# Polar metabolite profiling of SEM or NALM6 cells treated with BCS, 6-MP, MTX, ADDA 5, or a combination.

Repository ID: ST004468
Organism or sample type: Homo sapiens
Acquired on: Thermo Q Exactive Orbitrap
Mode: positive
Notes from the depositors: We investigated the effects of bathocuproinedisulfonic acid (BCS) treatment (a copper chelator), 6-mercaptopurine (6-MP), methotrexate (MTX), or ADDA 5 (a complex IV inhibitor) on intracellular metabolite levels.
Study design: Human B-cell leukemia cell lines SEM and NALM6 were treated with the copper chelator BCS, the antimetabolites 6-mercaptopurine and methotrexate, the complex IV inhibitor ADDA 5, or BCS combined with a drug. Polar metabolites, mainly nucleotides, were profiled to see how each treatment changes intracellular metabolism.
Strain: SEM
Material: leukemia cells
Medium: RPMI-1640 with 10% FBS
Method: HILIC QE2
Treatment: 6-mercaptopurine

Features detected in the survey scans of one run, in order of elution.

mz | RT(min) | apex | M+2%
211.071 | 3.10 | 4.5e5 | -
180.113 | 3.10 | 4.1e5 | -
371.108 | 3.10 | 3.3e5 | -
576.089 | 3.10 | 3.2e5 | -
228.098 | 3.10 | 2.7e5 | -
124.040 | 3.10 | 2.7e5 | -
324.064 | 3.10 | 2.5e5 | -
506.086 | 3.10 | 2.4e5 | -
135.080 | 3.10 | 2.3e5 | -
307.038 | 3.10 | 2.3e5 | -
837.618 | 3.10 | 1.8e5 | -
245.114 | 3.10 | 1.8e5 | -
246.170 | 3.10 | 1.7e5 | -
268.093 | 3.10 | 1.4e5 | -
212.095 | 3.12 | 1.5e6 | -
200.055 | 3.12 | 1.1e6 | -
396.085 | 3.12 | 1.1e6 | -
192.087 | 3.12 | 1.0e6 | -
547.059 | 3.12 | 5.2e5 | -
240.080 | 3.12 | 3.9e5 | -
341.117 | 3.12 | 3.6e5 | -
294.108 | 3.12 | 3.6e5 | -
291.090 | 3.12 | 3.5e5 | -
194.045 | 3.12 | 3.4e5 | -
112.039 | 3.12 | 3.3e5 | -
239.139 | 3.12 | 2.5e5 | -
363.025 | 3.12 | 2.5e5 | -
257.113 | 3.12 | 2.5e5 | -
253.082 | 3.12 | 2.5e5 | -
132.066 | 3.12 | 2.2e5 | -
296.124 | 3.12 | 2.1e5 | -
131.060 | 3.12 | 2.0e5 | -
199.108 | 3.12 | 2.0e5 | -
185.045 | 3.12 | 1.9e5 | -
142.123 | 3.12 | 1.9e5 | -
246.097 | 3.12 | 1.5e5 | -
198.186 | 3.15 | 1.5e5 | -
179.112 | 3.17 | 1.4e5 | -
100.063 | 3.20 | 1.4e6 | -
111.067 | 3.20 | 1.4e6 | -
76.039 | 3.20 | 1.4e6 | -
107.060 | 3.20 | 8.1e5 | -
86.084 | 3.20 | 7.9e5 | -
97.064 | 3.20 | 6.8e5 | -
99.068 | 3.20 | 5.4e5 | -
96.056 | 3.20 | 4.7e5 | -
96.068 | 3.20 | 3.6e5 | -
150.086 | 3.20 | 2.6e5 | -
152.101 | 3.20 | 2.0e5 | -
80.049 | 3.20 | 1.7e5 | -
129.122 | 3.20 | 1.6e5 | -
124.101 | 3.20 | 1.6e5 | -
104.090 | 3.20 | 1.5e5 | -
297.108 | 3.22 | 6.0e5 | -
267.097 | 3.22 | 2.7e5 | -
184.084 | 3.22 | 2.7e5 | -
326.106 | 3.22 | 2.3e5 | -
397.088 | 3.22 | 2.1e5 | -
433.331 | 3.22 | 1.9e5 | -
168.011 | 3.22 | 1.9e5 | -
239.103 | 3.22 | 1.7e5 | -
338.341 | 3.22 | 1.6e5 | -
146.980 | 3.25 | 1.4e5 | -
124.083 | 3.27 | 9.1e5 | -
86.073 | 3.27 | 2.9e5 | -
316.066 | 3.27 | 2.3e5 | -
418.070 | 3.27 | 1.8e5 | -
172.141 | 3.27 | 1.7e5 | -
124.123 | 3.27 | 1.5e5 | -
171.113 | 3.29 | 6.3e5 | -
196.108 | 3.29 | 3.9e5 | -
414.114 | 3.29 | 2.6e5 | -
170.096 | 3.29 | 2.2e5 | -
152.034 | 3.29 | 1.8e5 | -
160.087 | 3.29 | 1.5e5 | -
273.108 | 3.29 | 1.4e5 | -
126.055 | 3.32 | 6.2e5 | -
266.113 | 3.32 | 4.3e5 | -
185.103 | 3.32 | 3.4e5 | -
145.097 | 3.32 | 2.8e5 | -
180.088 | 3.32 | 2.5e5 | -
127.098 | 3.32 | 2.5e5 | -
224.103 | 3.32 | 2.4e5 | -
231.135 | 3.32 | 2.3e5 | -
206.140 | 3.32 | 2.2e5 | -
221.103 | 3.32 | 2.1e5 | -
232.119 | 3.32 | 2.0e5 | -
211.119 | 3.32 | 1.9e5 | -
137.090 | 3.32 | 1.8e5 | -
187.071 | 3.32 | 1.6e5 | -
108.044 | 3.32 | 1.6e5 | -
199.071 | 3.32 | 1.5e5 | -
141.102 | 3.32 | 1.3e5 | -
159.076 | 3.34 | 5.4e5 | -
157.170 | 3.34 | 2.8e5 | -
311.073 | 3.34 | 2.3e5 | -
378.075 | 3.34 | 2.1e5 | -
147.077 | 3.34 | 2.0e5 | -
254.114 | 3.34 | 1.8e5 | -
207.088 | 3.34 | 1.7e5 | -
181.991 | 3.34 | 1.6e5 | -
102.091 | 3.34 | 1.5e5 | -
443.093 | 3.37 | 4.7e5 | -
248.076 | 3.37 | 1.5e5 | -
185.083 | 3.39 | 6.1e5 | -
269.113 | 3.39 | 4.1e5 | -
136.112 | 3.39 | 2.5e5 | -
135.081 | 3.39 | 2.1e5 | -
200.184 | 3.39 | 1.9e5 | -
303.071 | 3.39 | 1.8e5 | -
127.039 | 3.42 | 1.5e6 | -
139.087 | 3.42 | 1.0e6 | -
207.074 | 3.42 | 9.7e5 | -
329.098 | 3.42 | 8.6e5 | -
289.091 | 3.42 | 6.7e5 | -
482.905 | 3.42 | 6.7e5 | -
594.042 | 3.42 | 4.2e5 | -
343.130 | 3.42 | 3.5e5 | -
753.560 | 3.42 | 1.7e5 | -
239.149 | 3.42 | 1.5e5 | -
230.066 | 3.42 | 1.3e5 | -
186.089 | 3.44 | 5.7e5 | -
280.136 | 3.44 | 5.1e5 | -
311.087 | 3.44 | 4.1e5 | -
169.061 | 3.44 | 4.1e5 | -
910.849 | 3.44 | 3.3e5 | -
285.094 | 3.44 | 2.2e5 | -
246.097 | 3.44 | 1.6e5 | -
211.089 | 3.46 | 2.6e5 | -
328.077 | 3.49 | 1.8e5 | -
289.066 | 3.49 | 1.7e5 | -
338.341 | 3.49 | 1.7e5 | -
128.107 | 3.49 | 1.5e5 | -
316.042 | 3.51 | 1.1e6 | -
120.068 | 3.51 | 8.2e5 | -
193.078 | 3.51 | 8.2e5 | -
152.071 | 3.51 | 6.7e5 | -
144.066 | 3.51 | 3.8e5 | -
411.096 | 3.51 | 2.7e5 | -
134.060 | 3.51 | 2.2e5 | -
474.009 | 3.51 | 2.1e5 | -
150.128 | 3.51 | 2.1e5 | -
198.087 | 3.51 | 1.6e5 | -
118.065 | 3.51 | 1.3e5 | -
156.113 | 3.51 | 1.3e5 | -
288.071 | 3.54 | 1.5e6 | -
306.082 | 3.54 | 1.5e6 | -
142.050 | 3.54 | 5.8e5 | -
206.066 | 3.54 | 3.0e5 | -
382.070 | 3.54 | 2.9e5 | -
147.092 | 3.54 | 2.3e5 | -
284.124 | 3.54 | 2.2e5 | -
242.114 | 3.54 | 2.0e5 | -
221.056 | 3.54 | 2.0e5 | -
522.027 | 3.54 | 1.9e5 | -
158.081 | 3.54 | 1.6e5 | -
468.904 | 3.54 | 1.5e5 | -
147.055 | 3.54 | 1.3e5 | -
184.061 | 3.56 | 4.8e5 | -
154.990 | 3.56 | 2.9e5 | -
200.103 | 3.56 | 2.8e5 | -
181.072 | 3.56 | 2.1e5 | -
113.090 | 3.56 | 1.6e5 | -
139.123 | 3.59 | 1.7e5 | -
814.628 | 3.59 | 1.5e5 | -
232.154 | 3.61 | 1.2e6 | -
279.058 | 3.61 | 8.7e5 | -
202.071 | 3.61 | 8.1e5 | -
878.877 | 3.61 | 6.9e5 | 31
269.046 | 3.61 | 4.3e5 | -
323.104 | 3.61 | 3.8e5 | -
270.097 | 3.61 | 3.0e5 | -
434.101 | 3.61 | 2.1e5 | -
352.321 | 3.61 | 1.6e5 | -
116.071 | 3.61 | 1.3e5 | -
873.921 | 3.63 | 1.3e6 | -
165.066 | 3.63 | 1.1e6 | -
177.066 | 3.63 | 1.0e6 | -
479.945 | 3.63 | 1.0e6 | -
341.097 | 3.63 | 9.1e5 | -
466.907 | 3.63 | 7.3e5 | -
114.068 | 3.63 | 3.5e5 | -
905.893 | 3.63 | 2.8e5 | -
287.124 | 3.63 | 2.7e5 | -
235.069 | 3.63 | 2.1e5 | -
157.061 | 3.63 | 1.9e5 | -
548.010 | 3.63 | 1.9e5 | -
453.161 | 3.63 | 1.7e5 | -
685.019 | 3.63 | 1.7e5 | -
747.571 | 3.63 | 1.5e5 | -
80.049 | 3.63 | 1.3e5 | -
124.083 | 3.66 | 1.2e6 | -
131.034 | 3.66 | 7.8e5 | -
260.076 | 3.68 | 2.2e5 | -
115.039 | 3.68 | 1.7e5 | -
444.099 | 3.68 | 1.5e5 | -
242.066 | 3.68 | 1.4e5 | -
171.076 | 3.71 | 1.6e6 | -
260.113 | 3.71 | 9.7e5 | -
452.928 | 3.71 | 5.5e5 | -
